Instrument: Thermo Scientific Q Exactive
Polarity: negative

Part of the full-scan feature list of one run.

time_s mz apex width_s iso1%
353 880.549 9.1e4 4 -
354 141.177 2.9e5 4 -
354 140.749 1.2e5 9 -
354 292.011 9.4e4 6 -
354 113.993 8.4e4 9 -
354 124.002 3.6e5 15 -
354 619.020 2.0e5 8 -
354 718.046 1.8e5 6 -
354 222.983 1.7e5 7 -
354 986.011 1.6e5 5 -
355 308.031 3.4e5 11 -
355 225.027 3.0e5 13 -
355 82.003 2.7e5 11 -
355 727.520 2.5e5 8 -
355 551.449 2.2e5 8 -
355 715.654 5.2e4 3 -
355 768.522 3.3e5 3 -
355 224.131 8.1e4 8 -
356 932.025 2.2e5 10 77
356 223.916 1.3e5 9 -
356 809.524 2.6e5 4 -
356 128.005 1.6e5 16 -
356 728.021 1.6e5 3 -
356 97.026 6.5e4 11 -
357 973.528 1.7e5 11 -
357 591.024 2.5e5 5 -
357 610.069 1.8e5 6 -
357 822.005 1.7e5 10 -
357 545.015 1.7e5 2 -
357 141.285 1.3e5 12 -
357 137.991 1.1e5 16 -
358 386.778 2.8e5 4 -
358 201.057 2.8e5 14 -
358 138.988 2.6e5 19 -
358 553.011 2.5e5 11 -
358 468.699 1.3e5 3 -
358 142.303 1.1e5 8 -
358 604.515 7.3e4 3 -
359 563.013 1.9e5 5 -
359 374.014 5.9e4 5 -
359 697.998 2.0e5 7 -
359 139.748 1.1e5 4 -
360 528.066 3.3e5 10 -
360 627.018 1.6e5 3 -
360 125.993 1.1e5 5 -
360 143.076 1.1e5 7 -
360 140.009 1.1e5 6 -
360 463.012 2.5e5 10 -
360 103.040 1.3e5 5 -
360 199.009 1.1e5 6 -
361 780.000 2.1e5 6 -
361 238.994 2.4e5 15 -
361 141.178 2.2e5 6 -
361 122.022 1.7e5 10 -
361 533.991 1.2e5 7 -
361 140.749 9.4e4 7 -
361 102.056 7.9e4 5 -
362 615.995 2.3e5 6 -
362 417.322 1.7e5 81 -
362 264.016 1.6e5 7 -
362 645.517 1.3e5 8 -
362 821.502 1.0e5 5 -
362 926.966 5.7e4 8 -
362 851.025 5.1e4 5 -
362 389.291 2.8e5 84 -
362 142.966 1.0e5 4 -
362 469.351 9.6e4 5 -
362 692.073 9.4e4 8 -
362 627.975 5.0e4 5 -
362 471.008 4.8e4 7 -
363 387.268 2.6e5 6 -
363 180.957 1.5e5 10 -
363 171.027 1.1e5 12 -
363 668.976 9.2e4 6 -
363 197.043 9.2e4 5 -
363 739.499 4.3e4 5 -
364 283.029 1.7e5 5 -
364 398.982 1.3e5 6 -
364 750.979 1.1e5 3 -
364 873.984 7.7e4 3 -
364 862.504 7.3e4 3 -
364 245.043 3.1e5 7 -
364 307.998 2.2e5 11 -
364 328.984 2.1e5 22 -
364 459.327 1.9e5 14 -
364 130.060 1.4e5 5 -
364 709.979 1.2e5 2 -
364 137.036 1.1e5 4 -
364 365.032 9.4e4 12 -
364 468.706 9.0e4 3 -
364 844.963 6.3e4 2 -
364 535.290 3.5e4 5 -
365 381.009 2.7e5 15 -
365 142.996 1.9e5 17 -
365 74.024 1.6e5 4 -
365 361.187 9.1e4 7 -
365 390.294 8.5e4 6 -
365 283.061 6.9e4 8 -
365 553.988 6.7e4 6 -
365 405.213 6.3e4 5 -
365 318.974 6.2e4 5 -
365 390.001 2.9e5 10 -
365 304.855 2.3e5 6 -
365 273.053 1.0e5 8 -
365 762.960 8.9e4 2 -
365 113.025 8.3e4 7 -
365 120.020 8.0e4 7 -
365 180.038 7.6e4 9 -
365 594.989 7.4e4 5 -
365 239.060 7.2e4 12 -
365 182.013 6.6e4 4 -
366 316.979 1.5e5 15 -
366 165.041 6.2e4 5 -
366 619.020 6.2e4 6 -
366 139.748 6.2e4 3 -
366 103.957 3.6e5 5 -
366 300.010 6.0e4 3 -
366 357.192 4.6e4 6 -
367 112.986 3.3e5 5 -
367 305.161 1.4e5 9 -
367 472.003 1.2e5 4 -
367 182.955 7.3e4 11 -
367 415.233 7.0e4 6 -
367 484.040 5.9e4 4 -
367 495.281 5.5e4 6 -
368 114.936 2.9e5 5 -
368 155.071 2.8e5 9 -
368 215.051 9.6e4 14 -
368 238.031 6.9e4 6 -
368 146.024 6.6e4 12 -
368 614.985 5.0e4 4 -
368 658.975 4.3e4 6 -
368 225.994 2.8e5 12 -
368 265.075 2.0e5 10 -
368 163.024 1.1e5 5 -
368 421.244 9.9e4 7 -
368 320.034 8.5e4 5 -
368 120.017 8.1e4 8 -
368 403.234 5.2e4 4 -
368 377.182 4.5e4 3 -
368 291.145 4.4e4 6 -
369 113.061 3.2e5 9 -
369 251.071 2.2e5 9 -
369 259.091 1.5e5 3 -
369 379.197 1.5e5 7 -
369 437.239 1.3e5 7 -
369 419.229 8.8e4 5 -
369 246.042 8.5e4 3 -
369 72.009 8.3e4 4 -
369 335.171 7.9e4 4 -
369 435.223 6.8e4 5 -
369 165.028 6.6e4 5 -
369 121.014 5.7e4 9 -
369 493.265 5.4e4 4 -
369 433.244 5.3e4 5 -
369 393.213 5.3e4 5 -
369 417.213 5.3e4 7 -
369 377.218 5.1e4 7 -
369 333.192 5.1e4 2 -
369 435.259 5.1e4 3 -
369 194.988 4.5e4 4 -
369 143.076 4.4e4 6 -
369 535.312 4.0e4 4 -
369 114.920 3.8e4 23 -
369 140.863 3.7e4 3 -
369 195.102 3.6e4 4 -
369 177.092 3.1e4 3 -
369 97.066 1.6e5 7 -
369 317.160 1.4e5 4 -
369 159.002 1.0e5 7 -
369 333.155 9.6e4 5 -
369 241.108 9.3e4 4 -
369 321.155 9.3e4 4 -
369 375.202 9.1e4 6 -
369 168.066 8.9e4 9 -
369 141.178 8.3e4 9 -
369 95.050 8.2e4 6 -
369 297.153 8.1e4 11 -
369 321.192 7.2e4 4 -
369 299.150 7.0e4 3 -
369 224.165 6.6e4 9 -
369 346.260 6.5e4 2 -
369 347.171 6.5e4 4 -
369 352.213 5.7e4 10 -
369 453.234 5.5e4 2 -
369 331.176 5.3e4 8 -
369 519.347 5.2e4 5 -
369 319.176 4.7e4 3 -
369 373.187 4.6e4 3 -
369 586.973 4.5e4 10 -
369 461.275 4.5e4 9 -
369 532.982 4.3e4 7 -
369 149.060 3.8e4 16 -
369 417.249 3.7e4 5 -
370 105.955 2.8e5 5 -
370 141.000 1.6e5 5 -
370 279.092 1.6e5 3 -
370 99.045 1.4e5 7 -
370 363.202 1.3e5 8 -
370 325.184 1.2e5 5 -
370 111.045 7.8e4 7 -
370 477.270 6.6e4 5 -
370 460.330 6.5e4 4 -
370 450.980 6.0e4 3 -
370 243.124 6.0e4 4 -
370 301.166 5.0e4 5 -
370 158.909 4.9e4 23 -
370 275.150 4.9e4 6 -
370 345.192 4.4e4 9 -
370 140.009 4.2e4 4 -
370 244.113 4.1e4 10 -
370 235.974 4.1e4 5 -
370 315.145 4.0e4 7 -
370 312.172 3.7e4 3 -
370 124.052 3.6e4 6 -
370 121.066 3.4e4 6 -
370 109.030 3.1e4 7 -
370 244.130 3.1e4 3 -
370 289.087 3.0e4 4 -
370 116.044 6.7e4 108 -
370 680.957 5.0e4 3 -
370 303.145 3.1e4 6 -
371 118.993 5.4e4 13 -
371 99.047 5.3e4 20 -
371 128.045 5.0e4 51 -
371 151.051 3.7e4 15 -
371 168.030 3.2e4 5 -
372 148.906 1.3e5 3 -
372 135.045 1.2e5 487 -
372 157.994 9.9e4 25 -
372 166.051 3.3e4 34 -
372 122.025 6.5e4 15 -
372 163.941 5.7e4 20 -
372 144.045 4.7e4 10 -
372 165.939 3.6e4 17 -
372 150.948 3.1e4 23 -
373 368.977 7.0e4 13 -
373 162.940 5.8e4 5 -
373 598.954 4.1e4 5 -
373 158.939 3.0e5 20 -
373 150.921 1.5e5 21 -
373 83.049 3.4e4 10 -
374 152.919 7.2e4 19 -
374 248.973 3.9e4 22 -
374 168.002 3.8e4 4 -
374 516.951 3.5e4 7 -
374 103.025 8.5e4 19 -
374 148.970 7.9e4 8 -
374 106.041 5.1e4 9 -
374 147.963 4.9e4 5 -
374 434.948 4.5e4 8 -
374 172.958 3.6e4 11 -
375 253.086 9.6e4 12 -
375 119.976 8.8e4 13 -
375 144.047 3.8e4 6 -
375 163.046 3.4e4 8 -
375 204.942 3.3e4 5 -
375 129.006 3.2e4 6 -
375 195.077 3.2e4 9 -
376 164.042 2.0e5 20 -
376 159.939 1.6e5 15 -
376 164.039 1.3e5 15 -
376 101.981 8.3e4 11 -
376 123.946 6.2e4 5 -
376 117.929 5.2e4 15 -
376 112.999 3.8e4 37 -
376 158.911 7.0e4 20 -
376 352.945 5.1e4 19 -
376 183.992 3.1e4 151 -
377 246.981 1.8e5 58 -
377 161.936 7.2e4 11 -
377 135.971 6.8e4 21 -
377 202.026 6.2e4 24 -
377 161.884 5.6e4 12 -
377 338.999 3.1e4 13 -
377 159.887 2.2e5 15 -
377 124.984 1.8e5 9 -
377 286.974 8.4e4 21 -
377 193.065 7.2e4 13 -
377 183.005 4.0e4 29 -
378 161.885 7.6e4 15 -
378 87.020 5.8e4 37 -
378 132.930 4.8e4 22 -
378 142.925 4.5e4 9 -
378 158.082 4.1e4 25 -
378 196.025 3.6e4 9 -
379 130.931 7.7e4 33 -
379 203.023 7.0e4 27 -
379 165.040 4.8e4 20 -
379 135.030 4.7e4 14 -
379 182.893 4.4e4 13 -
379 156.912 1.9e5 22 -
379 158.989 1.5e5 30 -
379 141.967 4.3e4 14 -
379 256.996 4.3e4 23 -
379 164.984 4.1e4 16 -
379 201.983 4.1e4 15 -
379 94.965 3.0e4 10 -
379 110.036 3.0e4 63 -
380 123.858 7.8e4 12 -
380 141.894 4.0e4 19 -
380 200.023 3.6e4 13 -
380 159.030 3.6e4 9 -
380 89.941 3.3e4 21 -
380 158.941 3.3e4 12 -
380 167.016 6.1e4 15 -
380 141.895 4.5e4 18 -
380 164.035 4.2e4 21 -
380 98.949 3.3e4 14 -
381 188.056 3.1e5 9 -
381 141.000 8.2e4 6 -
381 213.015 5.8e4 16 -
381 310.935 3.8e4 10 -
382 139.897 1.4e5 18 -
382 145.971 4.7e4 50 -
382 289.129 4.0e4 55 -
382 238.969 3.5e4 28 -
382 173.118 3.1e4 73 -
382 168.013 1.3e5 16 -
383 257.139 3.3e4 9 -
383 143.046 1.2e5 11 -
383 161.082 6.3e4 15 -
383 203.093 5.8e4 15 -
383 166.908 3.1e4 15 -
384 159.066 2.5e5 56 -
384 136.862 1.9e5 18 -
384 144.067 5.5e4 19 -
384 85.004 3.6e4 24 -
384 86.025 3.1e4 48 -
384 100.926 3.0e4 18 -
385 167.044 1.1e5 17 -
385 123.946 9.1e4 9 -
385 125.945 6.9e4 12 -
385 119.077 6.2e4 19 -
385 130.051 5.7e4 22 -
385 204.968 4.5e4 22 -
385 101.072 4.3e4 13 -
385 164.072 3.9e4 19 -
386 230.039 2.1e5 14 -
386 177.077 1.1e5 15 -
386 123.947 8.2e4 8 -
386 119.077 5.7e4 8 -
386 233.103 5.6e4 172 -
386 331.050 4.9e4 16 -
386 163.061 3.7e4 15 -
386 126.020 3.2e4 23 -
386 105.955 2.7e5 18 -
386 249.047 1.2e5 14 -
386 215.092 1.1e5 164 -
386 309.068 1.1e5 14 -
386 232.975 7.4e4 25 -
386 141.036 6.8e4 8 -
386 146.059 6.1e4 17 -
386 122.025 4.7e4 12 -
386 271.888 4.6e4 14 -
386 125.036 4.1e4 25 -
386 391.071 4.0e4 13 -
386 149.046 3.6e4 17 -
386 191.092 3.4e4 18 -
386 240.876 3.2e4 12 -
387 92.975 2.1e5 66 -
387 259.119 1.2e5 175 -
387 125.855 5.9e4 9 -
387 118.994 5.8e4 12 -
387 269.889 4.6e4 11 -
387 228.979 3.5e4 11 -
387 114.921 3.3e4 20 -
387 125.043 3.2e4 18 -
387 236.971 2.4e5 29 -
387 99.926 2.3e5 19 -
387 143.915 2.0e5 17 -
387 138.860 1.3e5 14 -
387 157.871 1.2e5 14 -
387 179.919 1.2e5 22 -
387 247.843 9.3e4 16 -
387 123.858 9.0e4 15 -
387 220.996 7.1e4 23 -
387 112.923 7.1e4 20 -
387 313.113 4.3e4 11 -
387 235.979 4.2e4 20 -
388 99.009 2.0e5 12 -
388 184.919 1.4e5 13 -
388 245.845 1.1e5 11 -
388 159.869 8.9e4 12 -
388 140.999 5.0e4 10 -
388 105.039 4.4e4 7 -
388 102.020 3.1e4 31 -
389 157.872 2.2e5 14 -
389 221.800 1.0e5 8 -
389 225.796 6.6e4 6 -
389 217.108 5.5e4 36 -
389 273.008 4.4e4 14 -
389 163.908 3.9e4 9 -
389 249.840 3.9e4 10 -
389 92.034 3.2e4 34 -
389 223.798 1.2e5 8 -
389 94.972 8.3e4 29 -
389 125.855 6.7e4 20 -
389 118.994 6.3e4 25 -
389 289.039 4.4e4 18 -
